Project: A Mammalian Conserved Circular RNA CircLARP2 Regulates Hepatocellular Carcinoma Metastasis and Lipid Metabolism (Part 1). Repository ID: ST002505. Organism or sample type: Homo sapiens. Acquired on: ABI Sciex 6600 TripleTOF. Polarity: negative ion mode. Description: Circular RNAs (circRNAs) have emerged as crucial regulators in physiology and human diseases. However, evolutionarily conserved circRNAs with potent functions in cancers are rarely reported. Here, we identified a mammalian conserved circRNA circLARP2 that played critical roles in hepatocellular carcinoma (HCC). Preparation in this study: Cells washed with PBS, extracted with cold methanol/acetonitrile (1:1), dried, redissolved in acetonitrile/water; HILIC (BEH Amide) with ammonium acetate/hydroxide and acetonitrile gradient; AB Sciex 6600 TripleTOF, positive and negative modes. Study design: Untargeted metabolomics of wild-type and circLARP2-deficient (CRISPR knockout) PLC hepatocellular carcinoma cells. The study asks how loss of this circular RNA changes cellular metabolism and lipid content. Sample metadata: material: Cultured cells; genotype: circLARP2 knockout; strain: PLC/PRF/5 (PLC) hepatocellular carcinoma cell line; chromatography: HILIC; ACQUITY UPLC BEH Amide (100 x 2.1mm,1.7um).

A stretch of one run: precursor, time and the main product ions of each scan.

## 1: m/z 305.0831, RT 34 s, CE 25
peak, m/z, Height
1, 146.961, 17
2, 174.956, 100
3, 305.083, 8

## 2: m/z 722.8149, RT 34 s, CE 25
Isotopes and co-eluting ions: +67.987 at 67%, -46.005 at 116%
peak, m/z, Height
1, 76.018, 22
2, 112.985, 77
3, 174.957, 40
4, 215.108, 63
5, 304.916, 100
6, 320.891, 28
7, 382.874, 54
8, 661.809, 32

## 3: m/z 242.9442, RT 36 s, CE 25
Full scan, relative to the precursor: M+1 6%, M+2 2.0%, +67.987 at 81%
peak, m/z, Height
1, 146.961, 28
2, 174.956, 100

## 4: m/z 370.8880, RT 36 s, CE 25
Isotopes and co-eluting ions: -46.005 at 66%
peak, m/z, Height
1, 132.163, 12
2, 166.924, 100
3, 174.956, 58
4, 214.213, 18
5, 214.232, 13
6, 215.267, 11
7, 234.913, 25

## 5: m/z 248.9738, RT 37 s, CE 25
peak, m/z, Height
1, 112.985, 100
2, 180.912, 20
3, 180.924, 9
4, 248.974, 88

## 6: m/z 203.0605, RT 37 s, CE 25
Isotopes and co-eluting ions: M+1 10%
peak, m/z, Height
1, 114.938, 7
2, 118.966, 10
3, 156.999, 6
4, 158.998, 5
5, 161.013, 100
6, 203.061, 22

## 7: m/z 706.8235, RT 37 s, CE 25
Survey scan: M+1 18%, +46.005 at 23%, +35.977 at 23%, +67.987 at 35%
peak, m/z, Height
1, 112.985, 39
2, 174.956, 22
3, 214.133, 22
4, 260.817, 13
5, 304.915, 100
6, 326.707, 12
7, 420.868, 12
8, 434.873, 98
9, 541.595, 16
10, 697.518, 13

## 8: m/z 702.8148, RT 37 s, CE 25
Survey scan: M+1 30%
peak, m/z, Height
1, 112.985, 67
2, 174.956, 42
3, 294.887, 80
4, 304.916, 100
5, 414.893, 37
6, 453.860, 33

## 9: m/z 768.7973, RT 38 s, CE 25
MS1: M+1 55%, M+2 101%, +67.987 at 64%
peak, m/z, Height
1, 112.985, 100
2, 174.957, 47
3, 216.030, 42
4, 216.053, 52
5, 304.916, 74
6, 326.341, 43
7, 434.869, 86
8, 478.087, 38

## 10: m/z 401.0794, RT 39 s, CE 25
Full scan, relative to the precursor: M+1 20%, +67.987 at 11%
peak, m/z, Height
1, 112.985, 49
2, 174.957, 10
3, 214.155, 17
4, 248.906, 11
5, 264.877, 12
6, 264.940, 15
7, 313.100, 41
8, 331.111, 100
9, 333.003, 8
10, 357.089, 61

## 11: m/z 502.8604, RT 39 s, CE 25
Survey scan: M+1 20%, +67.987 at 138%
peak, m/z, Height
1, 174.956, 42
2, 213.992, 10
3, 214.014, 12
4, 257.831, 5
5, 304.915, 100
6, 366.981, 6
7, 390.977, 6
8, 434.874, 8
9, 454.255, 6
10, 456.956, 6

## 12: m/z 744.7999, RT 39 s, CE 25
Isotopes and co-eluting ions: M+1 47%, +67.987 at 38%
peak, m/z, Height
1, 112.985, 100
2, 174.957, 45
3, 278.917, 48
4, 404.869, 45
5, 472.850, 66

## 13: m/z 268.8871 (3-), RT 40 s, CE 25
peak, m/z, Height
1, 112.940, 9
2, 132.979, 100
3, 138.927, 37
4, 156.929, 17
5, 164.927, 20
6, 200.881, 13
7, 200.967, 38
8, 240.892, 16
9, 268.889, 14
10, 344.872, 9

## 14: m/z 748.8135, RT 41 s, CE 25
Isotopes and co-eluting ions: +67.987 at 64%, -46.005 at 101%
peak, m/z, Height
1, 112.985, 59
2, 119.880, 27
3, 390.056, 28
4, 408.874, 100
5, 476.863, 90
6, 519.117, 24
7, 656.527, 25

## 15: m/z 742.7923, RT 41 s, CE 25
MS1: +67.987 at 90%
peak, m/z, Height
1, 112.985, 100
2, 278.916, 53
3, 464.269, 43
4, 538.827, 95

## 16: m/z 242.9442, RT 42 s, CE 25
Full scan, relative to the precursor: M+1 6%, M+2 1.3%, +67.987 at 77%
peak, m/z, Height
1, 146.961, 26
2, 174.956, 100

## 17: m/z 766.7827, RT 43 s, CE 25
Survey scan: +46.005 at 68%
peak, m/z, Height
1, 102.956, 83
2, 112.985, 100
3, 238.894, 61
4, 366.689, 67
5, 572.501, 67
6, 721.701, 65

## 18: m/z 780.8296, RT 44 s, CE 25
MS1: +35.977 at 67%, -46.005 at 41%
peak, m/z, Height
1, 102.956, 19
2, 108.011, 13
3, 112.985, 19
4, 304.916, 100
5, 329.118, 14
6, 372.902, 18

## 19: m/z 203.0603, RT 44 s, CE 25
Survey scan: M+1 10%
peak, m/z, Height
1, 114.938, 8
2, 118.966, 10
3, 156.999, 5
4, 158.998, 4
5, 161.013, 100
6, 203.060, 22

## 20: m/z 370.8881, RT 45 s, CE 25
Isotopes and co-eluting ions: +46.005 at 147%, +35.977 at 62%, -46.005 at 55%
peak, m/z, Height
1, 166.924, 100
2, 174.956, 48
3, 190.062, 6
4, 234.914, 20
5, 347.886, 7
6, 365.004, 8

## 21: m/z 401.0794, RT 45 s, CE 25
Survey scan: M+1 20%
peak, m/z, Height
1, 92.927, 6
2, 144.869, 8
3, 146.866, 5
4, 154.898, 6
5, 284.778, 6
6, 284.926, 10
7, 313.100, 52
8, 331.110, 100
9, 357.090, 69
10, 401.078, 5

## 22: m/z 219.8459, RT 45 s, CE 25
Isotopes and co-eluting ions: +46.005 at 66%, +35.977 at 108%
peak, m/z, Height
1, 129.867, 2
2, 160.842, 24
3, 161.857, 3
4, 201.835, 1
5, 219.846, 100

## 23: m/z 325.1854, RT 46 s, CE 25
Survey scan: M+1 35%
peak, m/z, Height
1, 92.927, 19
2, 146.866, 39
3, 148.863, 40
4, 150.861, 8
5, 215.960, 11
6, 228.853, 17
7, 228.986, 9
8, 230.851, 15
9, 289.009, 15
10, 325.185, 100

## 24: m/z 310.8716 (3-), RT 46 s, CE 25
peak, m/z, Height
1, 86.611, 5
2, 93.652, 5
3, 146.866, 27
4, 148.864, 12
5, 217.887, 9
6, 223.041, 52
7, 241.051, 46
8, 267.031, 100
9, 480.758, 7

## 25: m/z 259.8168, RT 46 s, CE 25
peak, m/z, Height
1, 221.843, 100
2, 223.840, 59
3, 259.817, 11

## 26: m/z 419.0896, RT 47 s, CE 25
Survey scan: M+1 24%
peak, m/z, Height
1, 92.927, 100
2, 94.924, 31
3, 287.119, 71
4, 287.748, 28
5, 331.111, 99

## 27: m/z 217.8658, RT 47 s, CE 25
peak, m/z, Height
1, 88.040, 62
2, 123.059, 6
3, 127.870, 100
4, 128.034, 8
5, 146.082, 22
6, 158.846, 55
7, 159.860, 100
8, 170.113, 5

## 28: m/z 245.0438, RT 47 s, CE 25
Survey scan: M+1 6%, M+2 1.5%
peak, m/z, Height
1, 78.958, 2
2, 152.995, 35
3, 171.006, 9
4, 185.022, 2
5, 203.083, 2
6, 245.044, 100

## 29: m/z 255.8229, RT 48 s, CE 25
peak, m/z, Height
1, 89.024, 6
2, 100.040, 7
3, 101.024, 14
4, 119.034, 39
5, 218.103, 5
6, 219.846, 100
7, 220.084, 6
8, 255.823, 7

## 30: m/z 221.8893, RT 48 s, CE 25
peak, m/z, Height
1, 78.985, 7
2, 107.050, 12
3, 162.839, 27
4, 163.040, 6
5, 178.087, 17
6, 180.067, 100
7, 221.889, 7

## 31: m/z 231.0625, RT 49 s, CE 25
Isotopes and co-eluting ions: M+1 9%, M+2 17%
peak, m/z, Height
1, 88.040, 14
2, 92.927, 15
3, 94.924, 100
4, 102.956, 12
5, 104.953, 13
6, 115.003, 19
7, 115.051, 63
8, 116.035, 38
9, 187.072, 18
10, 231.062, 46

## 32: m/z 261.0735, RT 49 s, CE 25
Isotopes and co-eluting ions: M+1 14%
peak, m/z, Height
1, 112.985, 10
2, 144.869, 11
3, 146.045, 7
4, 159.093, 3
5, 187.072, 5
6, 203.051, 4
7, 203.083, 100
8, 215.185, 3
9, 225.066, 9
10, 261.073, 10

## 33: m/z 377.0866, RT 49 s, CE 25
peak, m/z, Height
1, 92.927, 100
2, 94.924, 19
3, 104.953, 36
4, 112.985, 13
5, 170.120, 9
6, 316.930, 11

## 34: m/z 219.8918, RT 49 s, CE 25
peak, m/z, Height
1, 88.039, 13
2, 91.021, 100
3, 92.927, 17
4, 94.924, 9
5, 128.071, 20
6, 160.842, 64
7, 172.061, 23
8, 176.075, 11
9, 202.049, 8
10, 219.893, 16

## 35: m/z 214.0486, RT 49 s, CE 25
peak, m/z, Height
1, 78.958, 9
2, 88.039, 4
3, 94.924, 20
4, 96.921, 21
5, 125.873, 6
6, 140.011, 40
7, 146.045, 23
8, 152.995, 14
9, 157.863, 6
10, 214.049, 100

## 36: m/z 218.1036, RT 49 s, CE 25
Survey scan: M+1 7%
peak, m/z, Height
1, 88.040, 100
2, 92.927, 15
3, 146.082, 38
4, 218.104, 66

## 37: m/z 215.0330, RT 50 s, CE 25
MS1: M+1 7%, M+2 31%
peak, m/z, Height
1, 89.024, 25
2, 94.924, 84
3, 96.921, 87
4, 125.873, 11
5, 148.043, 16
6, 157.863, 13
7, 171.113, 12
8, 173.093, 100
9, 179.056, 14
10, 215.033, 28

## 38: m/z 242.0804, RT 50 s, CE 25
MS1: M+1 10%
peak, m/z, Height
1, 78.958, 10
2, 112.985, 15
3, 152.996, 12
4, 168.043, 34
5, 171.006, 3
6, 174.042, 1
7, 242.080, 100

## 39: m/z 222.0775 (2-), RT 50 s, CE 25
peak, m/z, Height
1, 94.924, 28
2, 96.921, 14
3, 107.050, 9
4, 112.985, 3
5, 163.039, 7
6, 164.038, 3
7, 164.072, 49
8, 178.087, 16
9, 180.067, 100
10, 222.078, 91

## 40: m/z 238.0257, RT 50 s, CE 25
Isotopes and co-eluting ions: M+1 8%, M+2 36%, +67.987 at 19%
peak, m/z, Height
1, 102.956, 5
2, 180.066, 100
3, 202.049, 7
4, 238.026, 46

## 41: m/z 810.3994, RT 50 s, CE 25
peak, m/z, Height
1, 92.927, 100
2, 94.924, 91
3, 102.956, 79
4, 112.985, 85
5, 168.201, 41
6, 198.075, 49
7, 301.954, 37
8, 302.825, 44
9, 546.185, 37
10, 642.264, 42

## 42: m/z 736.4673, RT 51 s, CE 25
peak, m/z, Height
1, 92.927, 82
2, 94.924, 49
3, 102.956, 100
4, 112.985, 40
5, 188.047, 25
6, 228.903, 75
7, 238.933, 53
8, 270.799, 24
9, 296.891, 72
10, 364.876, 25

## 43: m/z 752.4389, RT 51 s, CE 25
peak, m/z, Height
1, 92.927, 67
2, 102.956, 100
3, 112.985, 64
4, 198.076, 23
5, 228.904, 31
6, 238.932, 52
7, 276.834, 24
8, 286.862, 31
9, 296.892, 34
10, 301.947, 37

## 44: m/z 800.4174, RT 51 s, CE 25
peak, m/z, Height
1, 92.927, 43
2, 102.956, 100
3, 104.953, 54
4, 112.985, 79
5, 198.076, 32
6, 238.932, 79
7, 240.931, 47
8, 248.961, 44
9, 571.192, 30
10, 710.945, 32

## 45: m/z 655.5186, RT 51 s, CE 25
peak, m/z, Height
1, 94.924, 56
2, 102.956, 56
3, 104.954, 33
4, 112.985, 100
5, 230.901, 36
6, 232.061, 34
7, 248.961, 32
8, 270.038, 62
9, 338.025, 88
10, 406.015, 47

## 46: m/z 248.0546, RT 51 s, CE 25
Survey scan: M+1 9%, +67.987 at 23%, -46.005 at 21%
peak, m/z, Height
1, 180.066, 100
2, 202.049, 24
3, 248.055, 8

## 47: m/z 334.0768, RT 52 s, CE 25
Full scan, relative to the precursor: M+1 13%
peak, m/z, Height
1, 112.985, 100
2, 113.988, 4
3, 130.062, 6
4, 130.087, 16
5, 198.050, 6
6, 198.075, 22

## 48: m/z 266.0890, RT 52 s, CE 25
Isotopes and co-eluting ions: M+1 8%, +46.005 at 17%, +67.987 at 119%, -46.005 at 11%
peak, m/z, Height
1, 88.040, 9
2, 89.024, 23
3, 100.040, 20
4, 101.024, 57
5, 112.985, 21
6, 119.034, 100
7, 130.062, 23
8, 130.087, 28
9, 198.050, 13
10, 198.075, 26

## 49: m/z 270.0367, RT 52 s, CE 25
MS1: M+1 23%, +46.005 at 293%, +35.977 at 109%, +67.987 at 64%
peak, m/z, Height
1, 118.050, 6
2, 202.049, 100
3, 202.108, 10
4, 220.059, 7
5, 270.038, 6

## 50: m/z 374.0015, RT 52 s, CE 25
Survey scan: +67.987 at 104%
peak, m/z, Height
1, 102.956, 61
2, 148.044, 16
3, 164.071, 13
4, 180.066, 29
5, 189.070, 28
6, 202.048, 14
7, 203.083, 14
8, 238.026, 100
9, 260.008, 53
10, 327.994, 15

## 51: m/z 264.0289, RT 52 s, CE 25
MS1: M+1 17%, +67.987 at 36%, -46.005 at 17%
peak, m/z, Height
1, 112.985, 3
2, 128.035, 15
3, 163.040, 3
4, 180.067, 100
5, 196.023, 17
6, 218.023, 20

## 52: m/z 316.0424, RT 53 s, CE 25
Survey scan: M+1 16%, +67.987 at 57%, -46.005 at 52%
peak, m/z, Height
1, 112.985, 27
2, 164.072, 8
3, 180.067, 100
4, 184.056, 3
5, 202.049, 70
6, 214.063, 4
7, 220.060, 4
8, 248.055, 100
9, 270.037, 21

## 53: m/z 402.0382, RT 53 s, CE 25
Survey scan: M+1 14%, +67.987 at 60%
peak, m/z, Height
1, 112.985, 100
2, 113.988, 11
3, 130.061, 4
4, 130.087, 17
5, 180.972, 7
6, 181.050, 4
7, 182.043, 6
8, 198.050, 16
9, 198.075, 97
10, 266.063, 6

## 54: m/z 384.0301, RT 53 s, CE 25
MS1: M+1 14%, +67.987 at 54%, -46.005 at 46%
peak, m/z, Height
1, 112.985, 62
2, 164.071, 41
3, 180.067, 87
4, 181.051, 6
5, 202.049, 66
6, 232.060, 31
7, 248.055, 76
8, 270.004, 5
9, 270.037, 100
10, 338.025, 7

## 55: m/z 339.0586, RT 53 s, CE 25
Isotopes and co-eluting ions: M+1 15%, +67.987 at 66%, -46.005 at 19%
peak, m/z, Height
1, 102.956, 91
2, 112.985, 41
3, 118.050, 100
4, 203.033, 6
5, 203.051, 16
6, 203.083, 94
7, 225.065, 86
8, 271.039, 10
9, 271.071, 78
10, 293.053, 19

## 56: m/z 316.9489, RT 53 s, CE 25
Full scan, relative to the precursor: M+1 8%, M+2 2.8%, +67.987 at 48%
peak, m/z, Height
1, 112.985, 100
2, 180.973, 7

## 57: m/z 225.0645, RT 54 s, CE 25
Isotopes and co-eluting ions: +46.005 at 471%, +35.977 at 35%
peak, m/z, Height
1, 89.024, 63
2, 112.985, 14
3, 113.024, 2
4, 130.066, 15
5, 131.012, 8
6, 157.012, 32
7, 161.047, 2
8, 163.112, 4
9, 179.056, 8
10, 225.065, 100

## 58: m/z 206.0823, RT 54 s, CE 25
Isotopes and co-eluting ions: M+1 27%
peak, m/z, Height
1, 91.054, 3
2, 139.001, 6
3, 146.082, 3
4, 147.045, 16
5, 148.043, 18
6, 162.983, 24
7, 164.071, 100
8, 168.066, 3
9, 191.065, 14
10, 206.083, 69

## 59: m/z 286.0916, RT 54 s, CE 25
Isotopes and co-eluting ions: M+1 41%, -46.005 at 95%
peak, m/z, Height
1, 88.040, 40
2, 102.860, 5
3, 118.050, 14
4, 146.082, 6
5, 202.049, 83
6, 202.109, 19
7, 218.023, 52
8, 218.104, 100
9, 220.060, 6
10, 240.086, 10

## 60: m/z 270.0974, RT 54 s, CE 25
peak, m/z, Height
1, 107.050, 3
2, 118.050, 18
3, 186.038, 10
4, 202.049, 100
5, 202.108, 28
6, 220.059, 7
